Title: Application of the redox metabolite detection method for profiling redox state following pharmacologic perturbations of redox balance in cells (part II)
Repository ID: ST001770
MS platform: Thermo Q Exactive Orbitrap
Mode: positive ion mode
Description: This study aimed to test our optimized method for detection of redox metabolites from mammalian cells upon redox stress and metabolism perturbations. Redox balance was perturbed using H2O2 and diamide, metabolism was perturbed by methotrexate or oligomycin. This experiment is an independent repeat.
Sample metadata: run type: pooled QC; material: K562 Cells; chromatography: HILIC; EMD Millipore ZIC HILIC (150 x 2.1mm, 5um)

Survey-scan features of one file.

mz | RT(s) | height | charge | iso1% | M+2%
74.113 | 10 | 1.5e5 | - | - | -
74.104 | 10 | 1.4e5 | - | - | -
466.409 | 11 | 5.0e4 | - | - | -
388.253 | 11 | 4.9e4 | - | - | -
74.080 | 13 | 1.8e5 | - | - | -
179.064 | 14 | 4.7e4 | - | - | -
352.320 | 17 | 5.0e4 | - | - | -
161.107 | 17 | 4.7e4 | - | - | -
114.091 | 20 | 7.6e5 | - | - | -
128.107 | 23 | 5.3e4 | - | - | -
74.113 | 26 | 1.8e5 | - | - | -
466.409 | 28 | 5.2e4 | - | - | -
202.921 | 34 | 4.7e4 | - | - | -
144.982 | 40 | 3.9e5 | - | - | -
213.159 | 41 | 5.1e4 | - | - | -
98.984 | 43 | 5.7e4 | - | - | -
429.320 | 43 | 4.8e4 | - | - | -
146.980 | 44 | 1.8e5 | - | - | -
180.102 | 44 | 5.0e4 | - | - | -
232.169 | 46 | 5.3e4 | - | - | -
463.146 | 46 | 5.3e4 | - | - | -
468.389 | 46 | 4.9e4 | - | - | -
200.164 | 46 | 4.8e4 | - | - | -
492.453 | 47 | 5.1e4 | - | - | -
322.294 | 49 | 5.5e4 | - | - | -
156.138 | 49 | 4.7e4 | - | - | -
149.013 | 50 | 4.8e4 | - | - | -
233.174 | 52 | 5.6e4 | - | - | -
150.027 | 56 | 5.0e4 | - | - | -
210.181 | 58 | 1.2e5 | - | - | -
200.863 | 58 | 7.8e4 | - | - | -
74.113 | 59 | 1.5e5 | - | - | -
247.884 | 59 | 5.3e4 | - | - | -
161.107 | 59 | 4.9e4 | - | - | -
284.814 | 62 | 7.1e4 | - | - | -
257.152 | 62 | 5.8e4 | - | - | -
107.967 | 62 | 5.6e4 | - | - | -
162.907 | 64 | 2.1e5 | - | - | -
224.881 | 64 | 1.4e5 | - | - | -
184.889 | 66 | 2.9e5 | - | - | -
